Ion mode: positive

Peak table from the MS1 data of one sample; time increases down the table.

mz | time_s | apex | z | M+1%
439.225 | 440 | 5.5e3 | - | -
337.274 | 440 | 5.5e3 | - | -
578.412 | 440 | 2.5e3 | - | -
355.283 | 440 | 4.8e3 | - | -
245.224 | 440 | 3.3e3 | - | -
582.367 | 440 | 3.7e3 | - | -
383.201 | 441 | 4.4e3 | - | -
407.275 | 441 | 3.8e3 | - | -
705.593 | 441 | 3.7e3 | - | -
247.163 | 441 | 2.6e3 | - | -
184.985 | 442 | 9.2e3 | - | -
417.237 | 442 | 3.0e3 | - | -
357.141 | 442 | 3.7e3 | - | -
460.275 | 442 | 2.7e3 | - | -
189.112 | 442 | 2.6e3 | - | -
365.136 | 443 | 2.7e3 | - | -
337.103 | 443 | 5.5e3 | - | -
186.980 | 443 | 3.6e3 | - | -
577.518 | 443 | 3.0e3 | - | -
508.303 | 443 | 2.8e3 | - | -
311.255 | 443 | 4.6e3 | - | -
730.519 | 444 | 2.4e3 | 1 | 51
143.958 | 444 | 7.1e3 | - | -
145.953 | 444 | 3.4e3 | - | -
439.220 | 444 | 3.1e3 | - | -
305.156 | 444 | 2.9e3 | - | -
735.417 | 444 | 5.9e3 | - | -
560.409 | 444 | 3.4e3 | - | -
604.435 | 444 | 2.5e3 | - | -
472.362 | 444 | 5.5e3 | - | -
133.062 | 444 | 4.8e3 | - | -
461.279 | 444 | 2.9e3 | - | -
492.345 | 445 | 9.3e3 | - | -
166.105 | 445 | 3.9e3 | - | -
308.186 | 445 | 3.0e3 | - | -
384.303 | 446 | 2.7e3 | - | -
626.398 | 446 | 2.9e3 | - | -
189.115 | 446 | 2.7e3 | - | -
785.578 | 447 | 2.7e3 | - | -
725.548 | 447 | 3.7e3 | - | -
465.241 | 447 | 2.6e3 | - | -
441.200 | 447 | 2.5e3 | - | -
435.181 | 447 | 8.5e3 | - | -
329.574 | 447 | 5.0e3 | - | -
809.590 | 447 | 4.5e3 | 1 | 70
717.412 | 447 | 4.1e3 | 1 | 49
383.277 | 447 | 4.1e3 | - | -
735.391 | 447 | 3.5e3 | - | -
115.053 | 447 | 3.4e3 | - | -
128.060 | 447 | 3.2e3 | - | -
417.252 | 447 | 3.1e3 | - | -
790.558 | 447 | 2.9e3 | - | -
727.569 | 447 | 2.4e3 | 1 | 48
293.226 | 448 | 9.8e3 | 1 | 25
383.167 | 448 | 8.0e3 | 1 | 26
247.167 | 448 | 4.3e3 | - | -
453.158 | 448 | 4.1e3 | - | -
389.174 | 448 | 3.4e3 | - | -
269.224 | 448 | 3.4e3 | - | -
245.154 | 448 | 3.3e3 | - | -
382.166 | 448 | 2.9e3 | - | -
419.204 | 448 | 2.7e3 | - | -
273.183 | 448 | 2.6e3 | - | -
780.542 | 448 | 8.5e3 | - | -
218.148 | 448 | 3.3e3 | - | -
189.112 | 448 | 2.9e3 | - | -
467.116 | 448 | 2.7e3 | - | -
220.026 | 448 | 2.5e3 | - | -
131.084 | 448 | 2.5e3 | - | -
578.420 | 448 | 2.4e3 | - | -
489.360 | 448 | 6.2e3 | - | -
236.070 | 448 | 2.8e3 | - | -
305.246 | 449 | 1.3e4 | - | -
162.102 | 449 | 2.8e3 | - | -
230.138 | 449 | 2.5e3 | - | -
460.270 | 449 | 3.6e3 | - | -
341.305 | 449 | 3.1e3 | - | -
909.548 | 449 | 2.6e3 | 1 | 44
732.555 | 449 | 2.5e3 | - | -
679.422 | 449 | 5.3e3 | 1 | 40
136.085 | 449 | 2.4e3 | - | -
163.097 | 450 | 3.2e3 | - | -
284.910 | 450 | 4.0e3 | - | -
428.334 | 450 | 6.5e3 | - | -
472.361 | 450 | 5.7e3 | - | -
359.240 | 450 | 4.2e3 | - | -
313.273 | 450 | 3.0e3 | - | -
451.103 | 450 | 2.9e3 | - | -
243.883 | 450 | 2.7e3 | - | -
174.954 | 450 | 2.5e3 | - | -
256.263 | 450 | 1.1e4 | 1 | 17
310.311 | 450 | 1.0e4 | - | -
280.096 | 450 | 9.5e3 | - | -
241.883 | 450 | 8.3e3 | - | -
382.315 | 450 | 3.4e3 | - | -
177.111 | 450 | 2.6e3 | - | -
516.385 | 451 | 4.2e3 | - | -
414.267 | 451 | 2.4e3 | - | -
378.300 | 451 | 7.5e3 | 1 | 27
149.081 | 451 | 5.4e3 | - | -
111.090 | 451 | 3.4e3 | - | -
354.285 | 451 | 4.9e3 | - | -
460.268 | 451 | 3.7e3 | - | -
384.306 | 451 | 3.0e3 | - | -
787.600 | 452 | 8.5e3 | 1 | 28
229.139 | 452 | 6.4e3 | - | -
293.176 | 452 | 3.4e3 | - | -
190.108 | 452 | 2.4e3 | - | -
352.176 | 452 | 1.1e4 | 1 | 24
311.151 | 452 | 1.1e4 | 1 | 26
219.210 | 452 | 1.0e4 | 1 | 18
238.222 | 452 | 5.8e3 | - | -
255.232 | 452 | 4.4e3 | - | -
334.205 | 452 | 4.1e3 | - | -
313.143 | 452 | 4.1e3 | - | -
318.225 | 452 | 3.9e3 | 1 | 33
471.332 | 452 | 3.6e3 | - | -
735.670 | 453 | 1.4e4 | - | -
796.549 | 453 | 6.1e3 | - | -
742.775 | 453 | 4.3e3 | - | -
378.184 | 453 | 4.0e3 | 2 | 46
455.179 | 453 | 1.2e4 | 1 | 29
368.199 | 453 | 1.2e4 | 2 | 47
377.184 | 453 | 9.0e3 | 2 | 47
159.074 | 453 | 8.7e3 | - | -
804.397 | 453 | 6.0e3 | 1 | 55
582.368 | 453 | 4.5e3 | - | -
753.362 | 453 | 4.4e3 | 1 | 45
714.742 | 453 | 4.4e3 | - | -
484.472 | 453 | 4.0e3 | 1 | 30
755.491 | 453 | 3.3e3 | - | -
529.252 | 453 | 3.1e3 | - | -
473.416 | 453 | 3.0e3 | - | -
721.190 | 454 | 1.1e4 | - | -
633.518 | 454 | 6.1e3 | 1 | 37
325.139 | 454 | 3.7e3 | - | -
411.182 | 454 | 9.0e3 | 1 | 23
358.156 | 454 | 4.7e3 | - | -
787.406 | 454 | 4.2e3 | 1 | 38
739.401 | 454 | 4.1e3 | - | -
149.091 | 454 | 4.0e3 | - | -
193.121 | 454 | 3.4e3 | - | -
347.183 | 454 | 2.5e3 | - | -
705.587 | 455 | 8.2e3 | 1 | 38
115.053 | 455 | 6.2e3 | - | -
757.378 | 455 | 6.2e3 | 1 | 36
223.167 | 455 | 6.1e3 | - | -
135.115 | 455 | 5.4e3 | - | -
755.379 | 455 | 5.0e3 | - | -
121.100 | 455 | 4.3e3 | - | -
717.678 | 455 | 4.2e3 | - | -
346.271 | 455 | 4.2e3 | - | -
606.560 | 455 | 3.7e3 | - | -
167.105 | 455 | 3.7e3 | - | -
465.235 | 455 | 3.7e3 | - | -
175.147 | 455 | 3.4e3 | - | -
626.391 | 455 | 3.4e3 | - | -
137.131 | 455 | 3.3e3 | - | -
145.101 | 455 | 2.9e3 | - | -
428.168 | 455 | 2.9e3 | - | -
629.546 | 455 | 2.9e3 | - | -
559.382 | 455 | 2.7e3 | - | -
909.543 | 455 | 2.6e3 | - | -
588.442 | 455 | 2.5e3 | 1 | 42
675.432 | 455 | 1.3e4 | 1 | 37
207.137 | 455 | 1.2e4 | 1 | 13
306.571 | 455 | 1.2e4 | - | -
727.571 | 455 | 1.2e4 | 1 | 31
804.549 | 455 | 1.1e4 | 1 | 44
417.199 | 455 | 1.0e4 | - | -
605.549 | 455 | 9.4e3 | 1 | 43
245.224 | 455 | 6.6e3 | - | -
177.162 | 455 | 6.2e3 | - | -
128.061 | 455 | 6.1e3 | - | -
603.533 | 455 | 5.9e3 | 1 | 46
203.179 | 455 | 5.8e3 | - | -
443.251 | 455 | 5.5e3 | - | -
485.187 | 455 | 5.3e3 | - | -
832.579 | 455 | 5.3e3 | - | -
131.085 | 455 | 5.2e3 | - | -
171.116 | 455 | 4.4e3 | - | -
191.178 | 455 | 4.4e3 | - | -
91.053 | 455 | 4.1e3 | - | -
577.518 | 455 | 4.1e3 | - | -
189.123 | 455 | 3.9e3 | - | -
105.068 | 455 | 3.7e3 | - | -
161.094 | 455 | 3.5e3 | - | -
151.147 | 455 | 3.4e3 | - | -
830.564 | 455 | 3.4e3 | 1 | 35
119.083 | 455 | 3.3e3 | - | -
147.115 | 455 | 3.2e3 | - | -
117.068 | 455 | 3.0e3 | - | -
851.551 | 455 | 2.9e3 | - | -
129.068 | 455 | 2.8e3 | - | -
181.118 | 455 | 2.8e3 | - | -
876.573 | 455 | 2.8e3 | 1 | 53
834.593 | 455 | 2.8e3 | - | -
813.686 | 455 | 2.7e3 | 1 | 51
627.534 | 455 | 8.9e3 | 1 | 48
726.554 | 455 | 7.7e3 | - | -
756.545 | 455 | 6.8e3 | 1 | 28
850.553 | 455 | 6.8e3 | 1 | 42
271.279 | 455 | 5.2e3 | - | -
754.536 | 455 | 5.1e3 | - | -
249.181 | 455 | 4.6e3 | - | -
209.152 | 455 | 4.5e3 | - | -
816.591 | 455 | 3.5e3 | 1 | 45
480.341 | 455 | 3.0e3 | - | -
685.385 | 455 | 3.0e3 | 1 | 39
835.670 | 455 | 2.8e3 | - | -
653.435 | 455 | 2.7e3 | 1 | 54
404.316 | 455 | 2.6e3 | - | -
811.606 | 455 | 2.4e3 | - | -
848.535 | 456 | 3.5e3 | 1 | 42
163.998 | 456 | 2.5e3 | - | -
225.911 | 456 | 4.1e3 | - | -
313.271 | 456 | 3.6e3 | - | -
578.422 | 456 | 2.5e3 | - | -
429.154 | 457 | 3.6e3 | - | -
448.363 | 458 | 2.8e3 | - | -
165.111 | 458 | 2.8e3 | - | -
788.603 | 458 | 2.6e3 | - | -
230.138 | 458 | 2.6e3 | - | -
190.106 | 458 | 2.6e3 | - | -
142.984 | 458 | 4.3e3 | - | -
460.267 | 458 | 3.8e3 | - | -
163.097 | 458 | 3.6e3 | - | -
150.101 | 458 | 3.5e3 | - | -
384.305 | 458 | 3.2e3 | - | -
189.111 | 458 | 3.0e3 | - | -
560.408 | 458 | 3.0e3 | - | -
149.082 | 459 | 5.9e3 | - | -
546.488 | 459 | 5.6e3 | 1 | 36
174.126 | 459 | 2.6e3 | - | -
369.209 | 459 | 1.4e4 | 1 | 22
313.256 | 459 | 8.0e3 | - | -
383.278 | 459 | 5.0e3 | - | -
385.182 | 459 | 4.7e3 | - | -
788.623 | 459 | 3.2e3 | - | -
353.234 | 459 | 2.6e3 | - | -
511.198 | 460 | 4.6e3 | 1 | 29
247.167 | 460 | 4.0e3 | - | -
437.194 | 461 | 1.0e4 | 1 | 25
133.099 | 461 | 5.4e3 | - | -
135.116 | 461 | 4.3e3 | - | -
218.148 | 461 | 4.2e3 | - | -
119.083 | 461 | 4.1e3 | - | -
689.401 | 461 | 4.0e3 | - | -
909.540 | 461 | 3.0e3 | - | -
91.053 | 461 | 2.8e3 | - | -
757.389 | 461 | 2.7e3 | - | -
321.223 | 461 | 2.6e3 | - | -
782.851 | 461 | 9.1e3 | - | -
766.569 | 461 | 8.8e3 | 1 | 40
790.565 | 461 | 8.8e3 | 1 | 30
175.146 | 461 | 8.5e3 | - | -
816.591 | 461 | 7.6e3 | 1 | 42
189.162 | 461 | 6.8e3 | - | -
193.157 | 461 | 6.2e3 | - | -
443.249 | 461 | 6.1e3 | - | -
796.519 | 461 | 6.1e3 | 1 | 46
834.600 | 461 | 5.9e3 | - | -
207.172 | 461 | 5.9e3 | - | -
147.116 | 461 | 5.6e3 | - | -
163.146 | 461 | 5.5e3 | - | -
303.218 | 461 | 5.0e3 | - | -
752.536 | 461 | 4.9e3 | - | -
768.582 | 461 | 4.8e3 | - | -
221.224 | 461 | 4.6e3 | - | -
165.123 | 461 | 4.4e3 | - | -
874.553 | 461 | 4.2e3 | 1 | 32
792.582 | 461 | 4.1e3 | - | -
941.609 | 461 | 3.6e3 | - | -
794.587 | 461 | 3.4e3 | - | -
622.441 | 461 | 3.3e3 | - | -
666.477 | 461 | 2.9e3 | - | -
455.165 | 461 | 2.7e3 | - | -
739.569 | 461 | 2.7e3 | - | -
167.141 | 461 | 2.6e3 | - | -
721.472 | 461 | 2.6e3 | 1 | 49
259.242 | 461 | 2.5e3 | - | -
756.549 | 461 | 1.5e4 | 1 | 36
832.580 | 461 | 1.3e4 | 1 | 40
707.376 | 461 | 1.1e4 | - | -
639.389 | 461 | 1.1e4 | 1 | 41
754.535 | 461 | 1.0e4 | 1 | 40
627.432 | 461 | 9.8e3 | - | -
848.538 | 461 | 9.7e3 | 1 | 46
344.241 | 461 | 9.4e3 | 1 | 35
465.239 | 461 | 8.2e3 | 1 | 23
161.131 | 461 | 6.9e3 | - | -
830.563 | 461 | 6.6e3 | 1 | 42
835.663 | 461 | 6.1e3 | 1 | 56
834.590 | 461 | 5.7e3 | - | -
341.159 | 461 | 5.5e3 | - | -
179.142 | 461 | 5.3e3 | - | -
709.371 | 461 | 5.1e3 | 1 | 35
723.497 | 461 | 4.8e3 | - | -
824.552 | 461 | 4.7e3 | - | -
695.420 | 461 | 4.6e3 | 1 | 37
218.151 | 461 | 4.2e3 | - | -
105.068 | 461 | 3.9e3 | - | -
334.164 | 461 | 3.8e3 | - | -
764.550 | 461 | 3.4e3 | 1 | 37
614.455 | 461 | 3.2e3 | - | -
473.141 | 461 | 3.2e3 | - | -
822.532 | 461 | 3.0e3 | - | -
441.296 | 461 | 2.7e3 | - | -
158.962 | 461 | 2.6e3 | - | -
404.312 | 461 | 2.6e3 | - | -
181.160 | 461 | 2.6e3 | - | -
543.480 | 461 | 2.5e3 | - | -
876.564 | 462 | 8.1e3 | 1 | 50
469.232 | 462 | 7.2e3 | 1 | 24
360.222 | 462 | 7.1e3 | - | -
798.538 | 462 | 6.7e3 | - | -
341.164 | 462 | 5.7e3 | - | -
775.367 | 462 | 4.5e3 | 1 | 43
622.432 | 462 | 3.3e3 | - | -
473.145 | 462 | 2.8e3 | - | -
455.173 | 462 | 2.6e3 | - | -
182.961 | 462 | 4.3e3 | - | -
362.241 | 462 | 4.2e3 | - | -
582.371 | 462 | 6.1e3 | - | -
271.158 | 462 | 2.4e3 | - | -
339.288 | 463 | 3.4e3 | - | -
282.277 | 463 | 7.4e3 | - | -
142.988 | 463 | 3.4e3 | - | -
236.070 | 464 | 4.2e3 | - | -
399.252 | 464 | 2.5e3 | - | -
313.273 | 464 | 1.5e4 | 1 | 20
343.285 | 465 | 2.8e3 | - | -
515.357 | 465 | 3.7e3 | - | -
190.104 | 465 | 2.9e3 | - | -
230.141 | 466 | 3.2e3 | - | -
407.256 | 466 | 9.7e3 | - | -
384.306 | 466 | 4.2e3 | - | -
236.073 | 466 | 4.1e3 | - | -
628.526 | 466 | 3.5e3 | - | -
142.985 | 466 | 5.4e3 | - | -
623.313 | 466 | 3.0e3 | 1 | 34
247.163 | 467 | 3.6e3 | - | -
709.492 | 467 | 4.5e3 | - | -
210.126 | 467 | 3.7e3 | - | -
248.059 | 467 | 2.7e3 | - | -
584.475 | 468 | 3.0e3 | - | -
365.133 | 468 | 2.4e3 | - | -
243.883 | 468 | 2.4e3 | - | -
190.109 | 468 | 3.0e3 | - | -
301.180 | 468 | 2.9e3 | - | -
375.227 | 468 | 5.5e3 | 1 | 21
473.363 | 468 | 3.0e3 | - | -
429.336 | 468 | 2.5e3 | - | -
577.413 | 469 | 1.5e4 | - | -
331.261 | 469 | 7.0e3 | - | -
752.526 | 469 | 4.3e3 | - | -
515.353 | 469 | 3.3e3 | - | -
628.532 | 469 | 2.8e3 | - | -
357.298 | 469 | 5.9e3 | - | -
265.250 | 469 | 4.4e3 | - | -
540.451 | 469 | 3.8e3 | 1 | 34
91.008 | 469 | 3.5e3 | - | -
341.301 | 469 | 2.6e3 | - | -
339.288 | 469 | 1.2e4 | 1 | 20
379.281 | 470 | 5.9e3 | - | -
460.269 | 470 | 4.7e3 | - | -
744.594 | 470 | 2.4e3 | - | -
284.910 | 470 | 4.1e3 | - | -
706.592 | 470 | 2.9e3 | - | -
92.503 | 470 | 2.9e3 | - | -
340.296 | 470 | 2.8e3 | - | -
447.248 | 470 | 1.4e4 | 1 | 21
727.569 | 470 | 5.7e3 | - | -
289.250 | 470 | 5.2e3 | - | -
471.331 | 470 | 4.4e3 | - | -
534.388 | 470 | 2.8e3 | - | -
469.229 | 471 | 4.9e3 | 1 | 23
623.315 | 471 | 3.2e3 | - | -
865.527 | 471 | 2.6e3 | - | -
501.372 | 471 | 2.6e3 | - | -
351.225 | 471 | 1.1e4 | 1 | 19
345.206 | 471 | 5.8e3 | - | -
734.567 | 471 | 4.6e3 | - | -
832.578 | 471 | 2.7e3 | 1 | 46
489.360 | 471 | 8.1e3 | - | -
578.413 | 471 | 3.7e3 | - | -
419.222 | 471 | 3.1e3 | - | -
788.622 | 471 | 2.6e3 | - | -
371.103 | 472 | 6.7e3 | - | -
69.993 | 472 | 4.4e3 | - | -
515.357 | 472 | 3.6e3 | - | -
372.100 | 472 | 2.8e3 | - | -
165.989 | 472 | 1.1e4 | - | -
355.068 | 472 | 5.7e3 | - | -
457.349 | 472 | 3.4e3 | - | -
575.101 | 473 | 2.7e3 | - | -
280.095 | 473 | 5.1e3 | - | -
282.277 | 473 | 4.1e3 | - | -
218.151 | 473 | 3.6e3 | - | -
752.537 | 473 | 4.6e3 | - | -
